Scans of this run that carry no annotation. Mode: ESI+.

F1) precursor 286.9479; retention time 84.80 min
M/Z|Rel. Int.
104.9920|100.0
151.8242|1.9
171.9920|2.1
177.0673|21.1
181.0231|2.3
204.9554|2.4
220.7794|1.8
224.9645|3.7
240.2495|1.9

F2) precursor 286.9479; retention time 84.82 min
M/Z|Rel. Int.
104.9379|100.0
177.0918|8.4
205.1751|34.8
227.2340|20.1
229.0756|9.9
241.2747|13.1
244.0792|10.2
245.1167|18.7
269.1981|30.7
270.2122|26.6

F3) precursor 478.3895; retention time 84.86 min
M/Z|Rel. Int.
349.1384|22.6
393.1233|22.0
397.1844|20.7
417.6502|24.5
418.2913|31.3
419.2706|46.6
421.3229|18.3
443.3331|19.9
460.4278|100.0
461.3332|91.3

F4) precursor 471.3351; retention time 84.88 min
M/Z|Rel. Int.
331.2097|30.8
339.1713|14.9
383.4013|20.0
387.1173|30.7
389.1317|16.8
411.1937|42.3
412.0778|28.7
413.2137|42.2
453.4614|100.0
454.2338|26.2

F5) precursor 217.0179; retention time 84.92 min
M/Z|Rel. Int.
135.0880|22.7
155.0605|57.8
156.1021|16.5
157.0571|85.9
157.9415|9.2
158.8167|10.6
161.1907|9.5
173.0967|93.3
175.1743|26.7
199.1257|100.0

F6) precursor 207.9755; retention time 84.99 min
M/Z|Rel. Int.
125.0687|1.8
125.9681|1.0
166.0872|3.5
190.1226|2.1
190.1593|1.7
199.0736|1.1
207.9758|100.0

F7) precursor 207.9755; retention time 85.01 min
M/Z|Rel. Int.
102.0457|17.0
148.1024|53.7
150.1221|18.7
151.0704|100.0
152.0714|30.0
165.0565|24.2
166.0451|81.4
190.1363|89.2
191.0688|92.1
193.0495|15.6

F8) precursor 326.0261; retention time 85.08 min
M/Z|Rel. Int.
236.2129|4.6
241.0766|6.3
251.1473|5.4
266.0555|100.0
267.0092|56.5
267.9351|6.0
284.1846|7.6
307.3694|10.8
308.2493|35.9
309.3847|16.9

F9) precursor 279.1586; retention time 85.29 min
M/Z|Rel. Int.
149.0155|36.3
167.0568|27.8
172.0627|19.4
204.2619|17.6
205.0407|100.0
219.1846|27.7
221.2209|13.8
243.1874|12.8
261.1375|98.9
262.1432|26.0

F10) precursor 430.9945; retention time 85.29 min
M/Z|Rel. Int.
98.9837|100.0
104.9917|27.6
208.9529|45.1
210.9501|20.3
311.2941|15.5
312.2990|3.6
320.9173|4.9
343.0133|8.0
361.0240|4.5
421.9951|3.7

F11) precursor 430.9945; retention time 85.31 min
M/Z|Rel. Int.
208.9757|18.7
311.3678|19.0
312.3674|13.4
318.9409|53.4
320.9405|100.0
343.1351|17.5
349.1046|21.5
371.0656|16.8
413.4146|34.4
414.3763|11.8

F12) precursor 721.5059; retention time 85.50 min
M/Z|Rel. Int.
184.0769|28.5
537.4025|29.5
639.4846|35.7
661.6133|85.8
662.4871|58.6
663.5920|56.9
664.4727|25.7
685.7963|36.3
702.8549|48.8
703.7625|100.0

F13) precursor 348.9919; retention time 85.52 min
M/Z|Rel. Int.
195.1097|16.6
267.0185|25.4
287.2703|11.2
289.1971|35.7
291.1404|11.3
303.2210|14.7
305.1487|10.8
331.1341|100.0
332.0554|11.6
340.1769|11.5

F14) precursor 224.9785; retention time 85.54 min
M/Z|Rel. Int.
113.0444|9.7
124.0500|11.1
165.0136|14.5
167.0801|10.9
168.1339|9.3
179.0877|26.2
183.1025|12.9
184.0005|11.3
207.0960|100.0
208.1124|23.0

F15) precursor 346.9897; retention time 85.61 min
M/Z|Rel. Int.
186.9384|22.7
192.9865|17.1
259.2085|15.0
261.8998|18.7
273.2052|13.6
287.1224|56.9
304.1116|17.6
305.1553|28.4
318.1987|16.8
329.1769|100.0

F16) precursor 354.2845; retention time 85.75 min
M/Z|Rel. Int.
102.9978|100.0
174.9875|51.1
183.0280|4.6
266.1601|4.9
267.0744|18.6
284.9819|6.9
294.1764|4.1
318.2028|5.3
336.2442|36.4
337.2087|44.4

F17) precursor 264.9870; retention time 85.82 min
M/Z|Rel. Int.
163.1656|4.1
165.1000|6.5
173.1088|6.0
177.1509|6.0
205.0492|11.4
206.9506|7.6
223.0867|5.5
229.1823|4.3
247.1525|100.0
248.2096|8.1

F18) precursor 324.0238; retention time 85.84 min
M/Z|Rel. Int.
179.0298|6.7
179.9766|9.9
263.9723|71.9
264.9788|100.0
266.0368|25.1
267.1749|8.3
282.1305|7.8
305.2734|16.7
306.1768|66.2
307.2495|17.4

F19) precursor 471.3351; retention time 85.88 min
M/Z|Rel. Int.
271.2724|25.8
281.2535|22.8
309.2105|25.2
383.2169|23.8
411.4168|38.1
413.2890|30.0
414.3210|23.0
435.2717|23.7
453.4550|100.0
454.5341|44.0

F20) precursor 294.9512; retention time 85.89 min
M/Z|Rel. Int.
138.0000|47.0
161.9996|53.9
178.9737|56.7
179.0268|63.3
180.9158|59.8
207.1005|63.3
235.1255|36.5
237.0575|40.8
277.2119|40.2
294.9514|100.0

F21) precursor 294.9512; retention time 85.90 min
M/Z|Rel. Int.
123.1153|7.8
179.0891|15.2
193.1216|10.3
207.1433|13.9
221.1035|9.5
235.1017|32.4
237.1759|10.6
267.2136|10.6
277.2052|100.0
278.2899|24.1

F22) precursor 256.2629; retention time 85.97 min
M/Z|Rel. Int.
175.0874|2.1
178.2287|2.8
182.8934|1.8
210.2172|3.3
212.2635|2.0
214.2119|3.3
221.1451|2.1
238.2553|18.2
239.1517|20.3
256.2657|100.0

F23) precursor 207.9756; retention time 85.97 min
M/Z|Rel. Int.
106.9602|1.1
108.0811|1.7
110.1133|1.3
145.0127|1.4
150.0113|1.3
151.1228|2.6
166.0862|3.2
166.1221|1.9
190.1224|2.2
207.9758|100.0

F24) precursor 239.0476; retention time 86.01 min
M/Z|Rel. Int.
116.9678|45.5
117.9711|17.3
138.0002|100.0
162.0004|47.8
179.0267|78.4
180.0111|10.1
180.9949|62.7
182.1537|18.7
196.0393|31.9
197.0405|63.3

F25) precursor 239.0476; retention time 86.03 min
M/Z|Rel. Int.
133.0223|7.7
179.0390|100.0
181.1163|6.0
182.1662|5.5
195.1601|4.8
196.0522|13.9
197.0209|35.6
203.2006|4.6
221.1548|34.2
222.2112|9.3

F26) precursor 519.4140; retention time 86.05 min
M/Z|Rel. Int.
435.3872|11.9
445.2999|12.6
459.4102|33.2
460.3384|17.4
461.3453|19.0
483.2844|11.6
501.4824|100.0
502.5338|36.5
503.3954|13.4
510.8739|20.8

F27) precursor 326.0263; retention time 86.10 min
M/Z|Rel. Int.
238.1104|6.4
241.0606|7.9
265.9630|100.0
267.0418|52.8
268.2110|7.3
280.2802|6.4
284.1333|8.2
291.3212|6.8
308.2617|44.4
309.1269|29.8

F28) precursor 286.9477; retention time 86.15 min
M/Z|Rel. Int.
104.9920|100.0
119.1129|2.6
125.0010|3.5
172.0513|3.0
177.0674|37.7
177.1282|2.5
204.9571|3.1
205.0453|5.0
232.1546|2.6
282.9136|2.8

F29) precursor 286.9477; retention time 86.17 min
M/Z|Rel. Int.
104.9293|100.0
138.9368|11.4
176.9756|33.3
228.7379|32.8
241.1314|15.0
244.0308|9.9
245.1562|18.3
259.1796|13.9
269.1830|64.5
270.1037|14.6

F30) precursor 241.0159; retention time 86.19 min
M/Z|Rel. Int.
149.0837|2.4
180.0414|3.3
180.9784|100.0
181.9480|69.2
183.0941|13.8
195.1440|11.1
199.0689|13.9
205.2060|6.2
209.2409|3.2
223.1549|49.9

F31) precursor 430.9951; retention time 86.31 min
M/Z|Rel. Int.
98.9837|100.0
104.9918|31.7
195.7790|3.3
208.9527|45.4
210.9500|22.8
311.2937|23.2
312.3002|4.3
320.9141|5.0
343.0157|7.1
391.7631|3.8

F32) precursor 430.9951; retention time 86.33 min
M/Z|Rel. Int.
311.3633|20.1
312.3642|12.0
319.0173|56.2
320.9666|100.0
322.0079|13.6
342.9462|26.5
349.0852|26.4
371.1971|28.6
373.1302|26.0
413.3400|37.5

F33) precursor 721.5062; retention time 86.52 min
M/Z|Rel. Int.
607.5346|20.1
635.8751|18.0
639.1276|26.9
648.2997|22.4
661.4588|100.0
662.5546|40.7
703.3433|92.9
704.0927|27.8
704.7529|30.7
705.5378|39.0

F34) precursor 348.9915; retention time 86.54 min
M/Z|Rel. Int.
233.1173|8.0
243.2042|10.7
247.0956|10.9
266.8736|17.5
289.1972|54.8
291.1576|9.3
307.0327|19.5
313.3088|10.6
331.1982|100.0
332.1868|23.3

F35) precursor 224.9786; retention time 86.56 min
M/Z|Rel. Int.
137.1570|15.6
151.1191|22.1
165.1102|17.5
179.1832|29.1
183.2336|14.5
183.9585|9.8
189.1673|9.8
197.0739|9.4
207.1185|100.0
208.2203|18.6

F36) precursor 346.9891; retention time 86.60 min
M/Z|Rel. Int.
187.0211|38.0
259.1805|31.7
285.3187|16.8
287.0537|36.0
288.2300|27.9
289.1325|39.5
305.1366|38.2
311.3697|23.9
329.3276|100.0
330.3311|18.3

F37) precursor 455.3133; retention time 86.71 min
M/Z|Rel. Int.
315.1421|18.7
323.2159|18.9
329.2360|13.4
370.4340|19.5
371.2320|19.7
373.0193|19.2
395.2287|21.4
397.3033|25.7
437.3044|100.0
438.3417|37.4

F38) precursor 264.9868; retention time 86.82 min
M/Z|Rel. Int.
221.9926|6.5
222.9767|100.0
223.9780|81.8
224.9787|26.6
247.2424|1.6
247.9734|1.8
248.9752|1.2
264.9868|86.7

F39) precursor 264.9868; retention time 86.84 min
M/Z|Rel. Int.
109.1273|9.9
137.0049|7.9
149.1842|8.8
205.1959|17.3
207.1016|14.5
219.2073|19.6
223.1983|8.5
237.2584|9.3
246.1201|9.0
247.1925|100.0

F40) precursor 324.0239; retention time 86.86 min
M/Z|Rel. Int.
239.0483|17.3
263.9995|83.2
265.0251|100.0
266.0699|34.8
279.2054|15.7
280.1292|15.2
282.2127|17.5
305.3593|19.4
306.2310|81.0
307.2455|41.0

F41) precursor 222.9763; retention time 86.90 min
M/Z|Rel. Int.
145.0245|7.9
163.0745|27.6
165.1872|9.6
177.1216|12.5
181.1315|11.9
181.8766|22.3
195.1501|9.2
205.2042|100.0
206.0769|10.0
206.9901|11.6

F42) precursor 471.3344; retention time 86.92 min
M/Z|Rel. Int.
287.0471|1.7
383.2568|2.5
385.9524|1.8
397.3020|2.3
411.1709|5.4
413.1583|3.6
453.3139|9.6
454.3795|2.4
462.7405|2.8
471.3361|100.0

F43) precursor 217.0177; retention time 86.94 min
M/Z|Rel. Int.
111.0437|2.6
114.0909|1.5
155.0703|12.8
157.0966|1.2
157.9348|4.7
158.9469|2.6
173.0533|1.4
173.0807|8.2
199.0963|1.8
217.0179|100.0

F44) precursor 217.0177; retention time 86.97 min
M/Z|Rel. Int.
111.0465|5.9
121.1112|6.8
155.0472|44.1
157.1042|64.2
158.0205|11.7
173.1267|50.2
175.1131|8.9
182.0952|8.4
199.1410|100.0
200.1058|7.5

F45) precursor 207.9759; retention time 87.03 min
M/Z|Rel. Int.
100.9503|1.8
125.0706|1.6
140.9743|1.2
148.1112|1.6
151.1231|2.2
162.9308|1.2
166.0858|3.8
190.1212|2.5
190.1583|1.7
207.9758|100.0

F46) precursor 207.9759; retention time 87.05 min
M/Z|Rel. Int.
116.0980|56.8
134.1460|32.7
148.0697|46.5
162.0564|28.3
164.0128|24.6
166.9936|49.4
180.2117|33.2
189.0541|24.9
190.1387|100.0
191.1071|29.6

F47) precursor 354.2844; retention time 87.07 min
M/Z|Rel. Int.
102.9939|100.0
175.1022|58.2
267.0578|11.0
287.1053|4.5
294.1970|9.0
295.1632|9.7
296.2759|5.6
319.2213|4.8
336.2794|27.9
337.2999|44.7

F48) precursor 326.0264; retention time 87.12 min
M/Z|Rel. Int.
244.1110|6.1
252.1905|5.5
265.1282|5.2
265.9778|100.0
266.9966|52.9
268.0827|7.6
284.2040|6.6
290.3564|6.4
308.2498|30.1
309.2719|9.7

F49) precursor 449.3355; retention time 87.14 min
M/Z|Rel. Int.
85.0851|16.5
141.0819|30.2
142.1158|19.5
290.3577|31.0
291.1491|30.3
389.1758|28.8
390.1227|18.1
391.2790|22.5
431.4018|100.0
432.3971|21.9

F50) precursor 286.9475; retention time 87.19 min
M/Z|Rel. Int.
98.9627|2.5
104.9919|100.0
111.9148|1.9
152.0987|1.7
177.0672|23.9
204.9559|5.6
207.9551|2.1
258.1176|1.9

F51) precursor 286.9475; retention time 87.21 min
M/Z|Rel. Int.
104.9716|100.0
177.1012|18.0
205.0128|17.1
228.1223|17.3
229.0047|15.5
244.1407|14.6
245.0446|12.3
259.2513|10.3
269.2070|32.3
270.1224|17.9

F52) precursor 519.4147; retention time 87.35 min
M/Z|Rel. Int.
253.1661|12.9
311.3735|10.4
365.2719|14.5
438.2557|13.7
459.3584|54.4
461.5230|14.2
483.2897|12.3
501.5682|100.0
503.4456|17.6
511.0298|27.0

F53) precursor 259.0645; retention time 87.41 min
M/Z|Rel. Int.
156.8511|3.4
185.0293|2.3
189.2046|1.7
199.0610|1.7
215.1475|3.1
217.0194|13.2
217.9937|2.6
241.1147|13.0
242.0835|3.0
259.0648|100.0

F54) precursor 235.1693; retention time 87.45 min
M/Z|Rel. Int.
138.1835|3.9
147.1120|5.6
175.0350|9.1
175.9803|4.4
179.1096|12.6
189.1737|9.2
192.9704|100.0
199.2231|5.1
217.1013|47.0
218.1785|10.4

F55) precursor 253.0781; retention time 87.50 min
M/Z|Rel. Int.
168.9820|8.2
177.0502|6.6
179.1160|6.3
192.9619|58.1
195.0594|11.4
196.1397|13.8
210.9531|100.0
217.1463|7.6
235.1802|65.5
236.0664|18.3

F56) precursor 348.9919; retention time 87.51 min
M/Z|Rel. Int.
91.8881|25.4
104.9920|31.9
232.1643|26.9
288.9827|100.0

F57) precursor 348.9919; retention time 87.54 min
M/Z|Rel. Int.
123.0552|9.8
186.9654|16.2
266.9840|16.7
289.2309|20.4
291.1105|21.1
303.1805|10.3
305.1400|12.0
307.2579|27.0
331.3106|100.0
332.2291|14.0

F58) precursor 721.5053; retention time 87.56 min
M/Z|Rel. Int.
184.1119|25.5
633.6315|30.9
636.5207|56.7
639.3160|27.4
661.4867|56.0
662.3946|26.7
663.4045|36.0
675.5695|33.0
703.6794|100.0
704.5494|80.7

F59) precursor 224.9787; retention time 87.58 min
M/Z|Rel. Int.
124.0990|8.7
164.1465|10.5
165.1934|14.0
168.1290|12.1
169.1632|8.5
179.0802|37.8
183.0171|25.0
189.1272|7.8
207.1194|100.0
208.1931|18.4

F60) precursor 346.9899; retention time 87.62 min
M/Z|Rel. Int.
193.2216|23.5
219.1819|21.6
259.0950|20.4
264.9242|39.3
287.1061|36.3
289.1892|31.2
304.7373|23.3
312.1489|23.3
329.3065|100.0
330.1942|30.9

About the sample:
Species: Homo sapiens
Acquired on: LTQ Orbitrap Velos
Study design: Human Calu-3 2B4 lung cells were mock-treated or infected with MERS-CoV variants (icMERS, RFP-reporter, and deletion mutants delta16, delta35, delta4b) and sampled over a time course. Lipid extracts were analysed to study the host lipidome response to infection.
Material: Calu-3 2B4 cells
Time: 0 hours
Method: lipidomics, positive mode
Treatment: mock infection
Project: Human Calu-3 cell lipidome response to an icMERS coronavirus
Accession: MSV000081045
